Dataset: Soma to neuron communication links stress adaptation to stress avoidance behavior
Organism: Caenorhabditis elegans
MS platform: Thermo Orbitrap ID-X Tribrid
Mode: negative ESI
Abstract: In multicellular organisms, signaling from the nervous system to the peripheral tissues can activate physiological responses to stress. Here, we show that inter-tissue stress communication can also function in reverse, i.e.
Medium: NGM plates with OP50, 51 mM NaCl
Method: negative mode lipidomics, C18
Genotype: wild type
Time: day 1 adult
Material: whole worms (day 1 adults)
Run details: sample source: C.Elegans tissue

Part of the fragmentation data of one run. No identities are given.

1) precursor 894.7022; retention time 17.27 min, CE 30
[148.8591,25],
[191.9590,31],
[220.1156,28],
[228.2171,28],
[247.7676,25],
[271.1197,100],
[271.1909,28],
[420.2793,22],
[622.5753,30],
[657.4816,33]

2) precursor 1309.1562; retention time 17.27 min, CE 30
[176.1620,10],
[432.8400,11],
[487.2479,10],
[622.5801,43],
[623.5810,100],
[624.5864,86],
[625.5906,30],
[709.4172,11]

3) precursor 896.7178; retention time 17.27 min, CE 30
[213.0772,38],
[236.9464,14],
[273.0994,57],
[273.1352,100],
[674.3394,16],
[882.5508,17]

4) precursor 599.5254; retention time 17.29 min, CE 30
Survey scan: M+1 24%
[64.5561,69],
[77.5423,91],
[105.9435,100],
[201.3436,78],
[241.4137,76]

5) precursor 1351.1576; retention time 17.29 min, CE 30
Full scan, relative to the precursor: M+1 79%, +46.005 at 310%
[281.2504,100],
[450.2222,38],
[728.5697,48],
[1201.8009,38],
[1220.9816,41]

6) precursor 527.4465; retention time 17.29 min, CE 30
[59.0138,7],
[223.8708,6],
[250.0636,5],
[262.0467,5],
[527.4473,100]

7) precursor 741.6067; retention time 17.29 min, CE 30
[87.0089,1],
[117.0198,3],
[117.0554,5],
[119.0348,2],
[140.0119,1],
[152.9958,2],
[267.2343,1],
[281.2149,1],
[281.2486,100],
[295.2642,33],
[446.3068,2],
[460.3209,5],
[464.3182,2],
[478.3286,8],
[604.4239,1]

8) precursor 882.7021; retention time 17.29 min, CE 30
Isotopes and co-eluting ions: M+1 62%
[146.1023,9],
[259.0859,10],
[259.1189,100],
[259.1526,13],
[281.2470,8]

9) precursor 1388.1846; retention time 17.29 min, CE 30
[190.2451,95],
[468.2944,82],
[471.1088,88],
[627.9674,100],
[799.9875,88]

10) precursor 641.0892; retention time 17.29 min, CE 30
[94.9972,33],
[118.8569,27],
[304.9434,29],
[340.7613,28],
[501.3990,30],
[543.0434,36],
[580.5662,100]

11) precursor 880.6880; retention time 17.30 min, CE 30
[168.9131,34],
[257.1018,81],
[257.1383,51],
[622.5782,79],
[623.5837,100],
[624.5777,45],
[806.6782,68]

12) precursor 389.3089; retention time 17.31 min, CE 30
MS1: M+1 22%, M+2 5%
[59.0138,100],
[96.0056,4],
[129.5583,4],
[131.3927,4],
[157.4222,3],
[171.9766,3]

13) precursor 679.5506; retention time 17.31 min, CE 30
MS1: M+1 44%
[81.0772,64],
[117.0484,57],
[133.8599,59],
[356.2747,68],
[357.8392,54],
[619.5884,100]

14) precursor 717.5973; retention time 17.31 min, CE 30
[91.9561,6],
[121.8879,6],
[152.9963,11],
[165.9485,6],
[202.2401,6],
[269.2476,61],
[279.2328,9],
[413.3813,8],
[444.7340,9],
[537.2323,7],
[656.6162,24],
[657.6137,100]

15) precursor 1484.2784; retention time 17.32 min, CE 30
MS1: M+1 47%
[410.7702,28],
[593.3949,27],
[785.6560,100],
[786.6604,87]

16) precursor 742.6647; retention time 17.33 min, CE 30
[87.0087,8],
[88.0042,2],
[119.0353,2],
[140.0114,2],
[196.0388,1],
[267.2365,1],
[281.2176,1],
[281.2486,100],
[282.2526,8],
[295.2643,59],
[296.2673,5],
[335.7321,1],
[440.2313,1],
[446.3015,3],
[460.3209,4],
[464.3140,5],
[478.3292,8],
[654.6033,1]

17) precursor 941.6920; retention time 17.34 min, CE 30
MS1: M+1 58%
[141.0169,100],
[168.0431,4],
[785.6533,32],
[786.6523,5],
[893.5475,3]

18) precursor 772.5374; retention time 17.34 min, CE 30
[116.9289,2],
[117.0195,2],
[122.0009,1],
[140.0116,6],
[148.9534,3],
[196.0386,3],
[253.2172,5],
[267.2330,66],
[267.2699,2],
[268.2378,3],
[281.2483,21],
[295.2186,2],
[295.2277,1],
[295.2642,100],
[296.2674,6],
[297.2798,32],
[297.3221,2],
[298.2846,1],
[309.2803,4],
[311.2952,8],
[325.3108,21],
[339.3286,2],
[494.3277,3],
[522.3605,2],
[546.5593,1],
[654.6017,2],
[747.9901,1]

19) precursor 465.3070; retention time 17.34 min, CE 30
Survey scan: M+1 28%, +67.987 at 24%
[59.0138,100],
[118.0704,11],
[178.1125,13],
[405.2857,34]

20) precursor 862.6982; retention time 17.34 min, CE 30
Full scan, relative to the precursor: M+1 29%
[168.0428,23],
[233.9699,4],
[269.2505,12],
[311.2979,9],
[785.6506,16],
[786.6628,8],
[787.6611,22],
[788.6636,100]

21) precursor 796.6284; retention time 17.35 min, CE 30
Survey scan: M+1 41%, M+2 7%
[140.0126,4],
[141.0172,3],
[142.0551,2],
[143.0352,4],
[196.0395,2],
[281.2488,5],
[295.2643,4],
[307.2643,100],
[308.2679,6],
[311.2959,37],
[312.2989,3],
[434.3739,3],
[508.3372,4],
[654.6085,2]

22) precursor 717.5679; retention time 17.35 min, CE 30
[152.9960,12],
[193.8508,10],
[255.2331,14],
[269.2484,63],
[311.3335,9],
[330.8788,11],
[347.0880,12],
[361.0974,10],
[656.6102,26],
[657.6136,100]

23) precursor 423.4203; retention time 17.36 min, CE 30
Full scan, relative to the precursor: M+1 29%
[301.2307,1],
[423.4212,100]

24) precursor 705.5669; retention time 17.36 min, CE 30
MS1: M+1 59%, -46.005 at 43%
[267.2347,100],
[520.9214,77]

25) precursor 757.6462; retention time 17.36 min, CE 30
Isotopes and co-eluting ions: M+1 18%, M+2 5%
[91.9688,6],
[103.0406,6],
[178.9425,5],
[217.9188,6],
[281.2487,100],
[281.2859,10],
[282.2542,9],
[295.2639,36],
[494.3653,13],
[519.1283,6],
[637.8713,6],
[654.6138,8]

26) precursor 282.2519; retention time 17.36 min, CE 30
[154.9387,7],
[204.9382,8],
[208.0891,7],
[282.2518,100]

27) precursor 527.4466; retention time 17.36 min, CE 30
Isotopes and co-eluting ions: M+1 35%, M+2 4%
[59.0142,75],
[61.9884,84],
[69.9578,65],
[96.9756,55],
[219.0973,71],
[341.0423,60],
[527.4481,100]

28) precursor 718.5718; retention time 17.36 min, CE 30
[78.9591,8],
[160.9673,7],
[182.1962,7],
[255.2334,26],
[265.1855,7],
[269.2484,100],
[718.5763,16]

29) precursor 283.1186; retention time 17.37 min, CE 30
[83.0501,100]

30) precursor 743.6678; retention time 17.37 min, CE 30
[140.0118,2],
[281.2486,75],
[282.2527,2],
[295.2642,100],
[296.2677,31],
[297.2698,1],
[309.2788,1],
[446.3025,1],
[447.3086,2],
[448.3185,3],
[462.3353,3],
[464.3152,3],
[465.3184,3],
[466.3301,5],
[480.3461,6]

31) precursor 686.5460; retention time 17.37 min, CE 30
[158.9753,76],
[233.2337,80],
[543.2624,98],
[626.6105,100]

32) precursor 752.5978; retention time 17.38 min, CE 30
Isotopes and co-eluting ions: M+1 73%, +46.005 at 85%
[100.9339,4],
[158.9758,5],
[167.8251,2],
[183.1352,2],
[206.0835,2],
[220.0203,2],
[226.9938,2],
[481.5774,2],
[752.5988,100]

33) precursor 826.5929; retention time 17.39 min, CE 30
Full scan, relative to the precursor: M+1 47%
[279.2356,3],
[281.2484,100],
[282.2529,4],
[295.2638,66],
[296.2694,9],
[466.3323,5],
[480.3468,10],
[635.0248,4],
[706.8285,3],
[740.4125,3],
[744.5906,52],
[745.5966,8],
[765.8488,3]

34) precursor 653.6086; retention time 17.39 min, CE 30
[209.1930,9],
[241.2185,15],
[253.2180,22],
[270.2445,11],
[302.2740,6],
[304.7809,6],
[323.3332,31],
[337.3476,9],
[364.3585,20],
[365.3602,19],
[368.3529,21],
[369.3371,100],
[383.3532,20],
[394.3699,16],
[412.3802,63],
[424.3797,53],
[426.3978,8],
[438.3957,11],
[563.5583,9],
[592.5679,9],
[593.5707,100],
[594.5716,9],
[636.5955,12]

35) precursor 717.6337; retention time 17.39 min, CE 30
[152.9958,13],
[255.2329,57],
[267.2315,14],
[269.2490,100],
[279.2335,15],
[335.1234,11],
[389.2591,17],
[620.9618,12],
[657.6209,39]

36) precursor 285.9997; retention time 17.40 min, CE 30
[59.0139,100],
[84.9175,26]

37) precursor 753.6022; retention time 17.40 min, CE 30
[100.9338,5],
[121.0427,5],
[158.9759,7],
[263.9467,4],
[271.3380,5],
[274.2842,4],
[753.6029,100]

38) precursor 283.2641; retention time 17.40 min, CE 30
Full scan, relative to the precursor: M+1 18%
[283.1958,1],
[283.2642,100]

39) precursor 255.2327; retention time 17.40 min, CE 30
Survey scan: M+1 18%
[70.0683,1],
[255.2326,100]

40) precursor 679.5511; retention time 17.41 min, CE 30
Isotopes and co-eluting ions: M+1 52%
[121.8365,6],
[277.0641,6],
[590.5522,100],
[643.1398,6]
